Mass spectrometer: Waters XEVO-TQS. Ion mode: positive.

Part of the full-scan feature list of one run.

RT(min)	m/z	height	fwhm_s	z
0.10	140.823	3.4e6	7	-
0.12	87.763	3.6e6	9	-
0.13	87.379	3.4e6	9	-
0.15	101.716	3.6e6	7	-
0.17	123.670	3.7e6	13	-
0.17	193.564	3.7e6	10	-
0.17	118.934	3.2e6	15	-
0.18	169.882	3.3e6	7	-
0.18	218.782	3.2e6	8	-
0.20	177.242	3.7e6	8	-
0.20	149.656	3.5e6	10	-
0.20	195.804	3.3e6	13	-
0.20	115.861	3.3e6	14	-
0.22	133.591	3.2e6	9	-
0.23	144.984	3.6e6	5	-
0.23	117.653	3.5e6	18	-
0.23	190.683	3.5e6	7	-
0.23	118.806	3.4e6	7	-
0.23	142.807	2.9e6	6	-
0.25	141.463	4.0e6	8	-
0.25	141.399	3.7e6	7	-
0.28	300.580	3.7e6	23	-
0.28	147.544	3.6e6	11	-
0.30	123.990	4.0e6	5	-
0.30	116.373	3.2e6	8	-
0.32	99.860	4.0e6	11	-
0.32	144.856	3.8e6	10	-
0.32	87.891	3.7e6	8	-
0.33	87.763	3.5e6	14	-
0.33	100.116	3.2e6	8	-
0.35	148.056	3.8e6	9	-
0.35	104.084	3.3e6	15	-
0.35	99.796	3.3e6	9	-
0.35	133.719	3.3e6	8	-
0.35	133.655	3.0e6	8	-
0.37	101.908	4.0e6	12	-
0.37	177.242	3.0e6	10	-
0.38	176.538	3.8e6	5	-
0.38	144.600	3.1e6	7	-
0.40	198.684	3.8e6	7	-
0.43	239.007	4.0e6	9	-
0.43	142.231	3.9e6	6	-
0.45	127.638	3.5e6	9	-
0.45	210.013	3.4e6	8	-
0.48	60.817	3.9e6	9	-
0.48	133.783	3.9e6	8	-
0.50	218.846	3.9e6	18	-
0.52	101.844	3.9e6	13	-
0.52	84.755	3.0e6	7	-
0.58	142.615	3.8e6	11	-
0.58	141.143	3.6e6	8	-
0.58	103.956	3.6e6	7	-
0.64	129.814	3.6e6	14	-
0.65	199.388	4.0e6	12	-
0.65	145.048	3.9e6	13	-
0.65	143.191	3.4e6	8	-
0.65	239.007	3.2e6	5	-
0.67	117.781	3.6e6	14	-
0.69	142.999	3.9e6	7	-
0.70	194.908	3.8e6	11	-
0.77	300.580	3.7e6	8	-
0.80	166.681	3.8e6	7	-
0.80	239.135	3.7e6	8	-
0.85	144.664	3.9e6	6	-
0.95	158.489	3.8e6	15	-
0.99	226.206	3.7e6	7	-
1.00	142.935	4.0e6	17	-
1.02	170.842	4.0e6	9	-
1.02	98.708	3.5e6	5	-
1.05	182.683	3.9e6	12	-
1.05	191.067	3.8e6	9	-
1.07	300.836	3.9e6	5	-
1.14	125.014	3.9e6	26	-
1.15	142.679	3.6e6	8	-
1.20	147.928	3.6e6	5	-
1.20	165.401	3.5e6	6	-
1.20	145.112	3.2e6	9	-
1.22	158.425	3.8e6	6	-
1.24	102.036	3.7e6	8	-
1.24	167.193	3.7e6	7	-
1.24	142.615	3.6e6	8	-
1.24	56.080	3.4e6	13	-
1.24	181.659	3.4e6	4	-
1.24	144.600	3.3e6	8	-
1.27	166.105	3.7e6	9	-
1.27	123.734	3.7e6	7	-
1.27	178.970	3.6e6	7	-
1.29	126.038	4.0e6	11	-
1.29	128.918	3.8e6	9	-
1.29	173.338	3.7e6	6	-
1.29	129.046	3.1e6	11	-
1.30	142.999	3.9e6	12	-
1.30	182.939	3.8e6	10	-
1.30	98.516	3.7e6	20	-
1.30	156.441	3.3e6	7	-
1.30	143.063	3.2e6	6	-
1.30	128.982	3.2e6	11	-
1.32	157.337	4.0e6	15	-
1.32	142.167	3.9e6	9	-
1.32	144.920	3.8e6	8	-
1.32	141.463	3.6e6	11	-
1.34	126.102	3.7e6	18	-
1.34	195.932	3.6e6	10	-
1.34	148.184	3.5e6	6	-
1.35	162.265	4.0e6	14	-
1.35	124.950	3.9e6	10	-
1.35	60.369	3.7e6	14	-
1.35	99.220	3.6e6	10	-
1.35	161.305	3.6e6	8	-
1.35	300.580	3.4e6	11	-
1.35	165.977	3.3e6	7	-
1.35	165.913	2.9e6	9	-
1.37	300.836	3.8e6	13	-
1.37	178.778	3.5e6	13	-
1.37	147.608	3.4e6	11	-
1.39	102.164	3.3e6	12	-
1.39	87.763	3.1e6	6	-
1.40	147.928	4.0e6	11	-
1.40	144.984	3.7e6	7	-
1.40	141.015	3.6e6	8	-
1.44	96.532	3.6e6	8	-
1.44	95.380	3.6e6	5	-
1.44	166.681	3.5e6	9	-
1.45	117.909	4.0e6	17	-
1.45	96.468	3.1e6	8	-
1.47	118.037	4.0e6	4	-
1.47	158.489	3.9e6	16	-
1.47	179.994	3.5e6	14	-
1.49	118.165	3.4e6	10	-
1.50	190.683	3.8e6	11	-
1.52	193.628	4.0e6	5	-
1.52	182.043	4.0e6	7	-
1.52	231.903	3.5e6	5	-
1.52	84.947	3.5e6	16	-
1.54	194.204	3.9e6	9	-
1.54	183.131	3.8e6	14	-
1.54	184.987	3.6e6	8	-
1.54	128.982	3.2e6	8	-
1.55	144.792	4.0e6	9	-
1.55	178.010	4.0e6	6	-
1.55	182.811	3.8e6	9	-
1.55	182.747	3.4e6	13	-
1.55	181.787	3.2e6	13	-
1.55	129.622	3.2e6	6	-
1.55	144.664	3.2e6	14	-
1.57	198.620	3.9e6	21	-
1.57	164.313	3.4e6	7	-
1.57	172.570	3.2e6	7	-
1.57	84.691	3.0e6	8	-
1.59	181.339	3.9e6	18	-
1.59	123.862	3.8e6	27	-
1.59	128.342	3.7e6	9	-
1.59	157.017	3.7e6	19	-
1.59	140.567	3.4e6	7	-
1.60	123.990	3.9e6	37	-
1.60	199.196	3.8e6	22	-
1.60	301.028	3.5e6	12	-
1.62	124.054	3.9e6	10	-
1.64	140.695	3.9e6	25	-
1.64	147.480	3.4e6	6	-
1.65	300.580	3.9e6	7	-
1.65	165.721	3.6e6	7	-
1.67	56.016	3.6e6	9	-
1.67	219.038	3.6e6	15	-
1.67	116.053	3.5e6	6	-
1.67	115.733	3.5e6	7	-
1.67	141.015	3.4e6	11	-
1.67	115.669	3.4e6	13	-
1.67	141.079	3.3e6	10	-
1.69	140.759	3.5e6	19	-
1.70	130.070	3.7e6	19	-
1.72	60.753	3.4e6	9	-
1.74	102.100	4.0e6	14	-
1.74	95.380	3.7e6	7	-
1.74	141.143	3.3e6	8	-
1.74	143.768	3.3e6	6	-
1.74	171.162	3.2e6	5	-
1.74	87.827	3.2e6	12	-
1.75	148.056	3.7e6	8	-
1.75	147.864	3.5e6	8	-
1.75	282.787	3.5e6	16	-
1.75	191.323	3.5e6	9	-
1.75	179.162	3.0e6	7	-
1.75	103.828	2.8e6	6	-
1.79	164.313	3.7e6	7	-
1.79	157.017	3.2e6	9	-
1.80	133.975	4.0e6	5	-
1.80	129.878	4.0e6	22	-
1.80	218.974	3.6e6	15	-
1.82	124.118	3.8e6	4	-
1.82	96.468	3.7e6	7	-
1.82	130.006	3.3e6	8	-
1.82	124.182	3.1e6	11	-
1.84	142.743	3.7e6	27	-
1.84	104.084	3.6e6	7	-
1.84	123.542	2.6e6	9	-
1.85	133.911	3.7e6	23	-
1.85	147.544	3.2e6	10	-
1.85	103.956	3.0e6	7	-
1.87	117.461	3.6e6	11	-
1.87	191.195	3.4e6	14	-
1.87	101.780	3.2e6	8	-
1.87	141.399	3.1e6	11	-
1.87	98.324	3.1e6	16	-
1.89	142.551	4.0e6	17	-
1.89	194.780	4.0e6	6	-
1.89	129.814	3.3e6	12	-
1.89	111.317	3.2e6	11	-
1.89	282.851	3.1e6	6	-
1.89	87.635	2.5e6	8	-
1.90	147.736	3.8e6	4	-
1.90	184.347	3.7e6	31	-
1.90	55.952	3.6e6	10	-
1.90	193.820	3.3e6	9	-
1.92	128.150	4.0e6	29	-
1.92	127.830	3.9e6	25	-
1.92	173.146	3.6e6	10	-
1.92	190.811	3.3e6	11	-
1.92	74.322	2.9e6	10	-
1.94	218.846	3.7e6	6	-
1.96	219.038	3.6e6	8	-
1.97	95.380	3.8e6	39	-
1.97	142.871	3.7e6	5	-
1.97	97.556	3.4e6	16	-
1.97	87.571	3.3e6	7	-
1.97	130.134	2.7e6	6	-
1.99	300.580	3.8e6	10	-
1.99	159.641	3.7e6	10	-
1.99	143.063	3.2e6	6	-
2.01	116.373	3.6e6	18	-
2.02	147.928	3.7e6	30	-
2.02	199.132	3.3e6	7	-
2.02	144.920	3.3e6	13	-
2.02	133.655	3.2e6	19	-
2.04	104.084	3.9e6	6	-
2.04	134.039	3.7e6	23	-
2.04	98.196	3.6e6	12	-
2.04	100.052	3.2e6	7	-
2.04	144.600	2.7e6	6	-
2.06	117.973	4.0e6	5	-
2.06	191.067	3.8e6	11	-
2.06	123.670	3.6e6	13	-
2.07	301.668	3.9e6	7	-
2.07	118.165	3.9e6	50	-
2.07	218.717	3.8e6	11	-
2.07	301.604	3.7e6	4	-
2.07	302.244	3.6e6	4	-
2.07	218.910	3.5e6	6	-
2.07	123.734	3.2e6	9	-
2.07	87.891	3.1e6	5	-
2.11	148.056	2.8e6	6	-
2.12	159.257	3.9e6	12	-
2.12	87.763	3.2e6	13	-
2.12	130.006	3.2e6	17	-
2.12	178.650	3.0e6	7	-
2.14	218.974	3.4e6	15	-
2.14	123.798	3.3e6	11	-
2.14	127.702	3.0e6	6	-
2.16	144.728	3.5e6	8	-
2.16	141.015	3.5e6	6	-
2.16	110.485	3.4e6	8	-
2.16	178.842	2.9e6	6	-
2.17	142.615	3.8e6	20	-
2.17	193.755	3.7e6	9	-
2.17	190.683	3.6e6	17	-
2.17	130.070	3.5e6	9	-
2.17	148.120	3.1e6	8	-
2.19	183.451	3.9e6	97	-
2.19	127.958	3.9e6	9	-
2.19	142.551	3.9e6	9	-
2.19	300.580	3.6e6	8	-
2.19	115.925	3.1e6	11	-
2.21	101.716	3.5e6	20	-
2.21	173.146	2.6e6	11	-
2.22	87.955	3.4e6	9	-
2.22	103.956	3.3e6	8	-
2.22	129.750	3.3e6	12	-
2.22	178.970	3.1e6	6	-
2.24	98.132	3.9e6	11	-
2.24	121.366	3.6e6	14	-
2.24	141.399	3.6e6	29	-
2.24	101.844	3.6e6	25	-
2.24	142.807	3.2e6	9	-
2.24	99.284	3.2e6	10	-
2.26	190.875	3.5e6	15	-
2.26	140.823	3.2e6	11	-
2.26	127.766	3.1e6	22	-
2.27	164.313	4.0e6	6	-
2.27	74.322	3.1e6	19	-
2.27	101.652	3.1e6	9	-
2.29	118.806	3.4e6	41	-
2.29	101.780	3.4e6	32	-
2.29	147.672	2.9e6	12	-
2.31	149.976	3.4e6	7	-
2.32	127.894	4.0e6	28	-
2.32	142.935	4.0e6	20	-
2.32	88.019	3.5e6	7	-
2.32	190.683	3.0e6	6	-
2.34	218.910	3.7e6	13	-
2.34	144.920	3.2e6	9	-
2.34	88.211	3.2e6	7	-
2.34	104.148	3.1e6	7	-
2.36	190.811	3.8e6	10	-
2.36	193.948	3.8e6	24	-
2.36	115.797	3.6e6	10	-
2.36	147.608	3.4e6	34	-
2.36	179.034	3.0e6	6	-
2.37	127.702	3.6e6	7	-
2.37	118.998	3.1e6	9	-
2.39	118.229	3.9e6	13	-
2.39	147.800	3.4e6	16	-
2.39	117.589	3.2e6	11	-
2.41	300.516	4.0e6	8	-
2.41	123.670	3.9e6	6	-
2.41	133.783	3.8e6	19	-
2.41	87.891	3.7e6	14	-
2.41	191.131	3.4e6	13	-
2.41	149.912	3.3e6	11	-
2.41	142.551	3.2e6	15	-
2.41	148.120	3.1e6	5	-
2.42	219.102	3.6e6	14	-
2.42	202.332	3.6e6	5	-
2.42	98.132	2.9e6	7	-
2.42	282.851	2.6e6	9	-
2.44	199.004	3.9e6	8	-
2.44	147.928	3.6e6	13	-
2.44	149.656	3.4e6	8	-
2.46	128.150	3.9e6	16	-
2.46	149.720	3.6e6	9	-
2.46	190.747	3.5e6	14	-
2.47	115.925	3.6e6	11	-
2.47	198.620	2.7e6	5	-
2.49	142.807	4.0e6	50	-
2.49	218.654	3.8e6	15	-
2.49	110.485	3.7e6	24	-
2.49	193.691	3.5e6	17	-
2.49	127.958	3.5e6	10	-
2.49	140.759	3.2e6	18	-
2.49	193.628	2.8e6	7	-
2.51	87.955	3.7e6	8	-
2.51	198.876	2.7e6	16	-
2.54	115.733	3.6e6	12	-
2.54	134.871	3.0e6	5	-
2.56	130.006	3.8e6	16	-
2.56	123.606	3.6e6	9	-
2.56	147.992	3.5e6	6	-
2.56	141.463	3.4e6	17	-
2.56	132.119	3.1e6	8	-
2.57	133.975	3.6e6	28	-
2.59	88.019	3.9e6	8	-
2.59	123.798	3.8e6	51	-
2.59	127.702	3.0e6	7	-
2.59	143.768	2.7e6	14	-
2.61	104.084	3.4e6	11	-
2.61	180.378	3.2e6	14	-
2.61	105.876	2.6e6	8	-
2.62	97.748	3.4e6	8	-
2.62	103.892	3.4e6	12	-
2.62	199.068	3.0e6	5	-
2.64	88.083	4.0e6	54	-
2.64	58.449	3.8e6	9	-
2.64	282.851	3.6e6	13	-
2.64	149.656	2.6e6	7	-
2.66	149.272	3.4e6	6	-
2.66	193.820	3.3e6	12	-
2.66	87.763	3.0e6	14	-
2.67	193.755	3.6e6	9	-
2.67	127.766	3.2e6	13	-
2.67	191.067	3.1e6	18	-
2.67	88.211	3.1e6	8	-
2.69	184.283	4.0e6	16	-
2.69	102.164	4.0e6	6	-
2.69	87.379	3.7e6	10	-
2.69	101.716	3.4e6	14	-
2.69	124.118	3.4e6	11	-
2.71	106.068	3.9e6	7	-
2.71	162.265	3.8e6	21	-
2.71	88.147	3.8e6	40	-
2.71	124.054	3.1e6	8	-
2.71	95.380	3.0e6	6	-
2.72	87.955	3.6e6	15	-
2.72	218.974	3.5e6	16	-
2.72	117.781	3.3e6	17	-
2.72	193.691	3.2e6	8	-
2.74	218.590	3.1e6	11	-
2.76	118.165	3.8e6	14	-
2.76	142.871	3.8e6	22	-
2.76	190.939	3.7e6	10	-
2.76	60.497	3.6e6	25	-
2.76	104.148	2.9e6	7	-
2.76	143.191	2.8e6	5	-
2.77	219.230	3.1e6	7	-
2.79	198.940	3.3e6	22	-
2.79	102.036	3.1e6	6	-
2.81	147.736	3.8e6	24	-
2.81	115.797	3.5e6	10	-
2.81	134.743	2.8e6	8	-
2.81	88.211	2.5e6	6	-
2.81	159.961	2.4e6	13	-
2.82	193.307	4.0e6	53	-
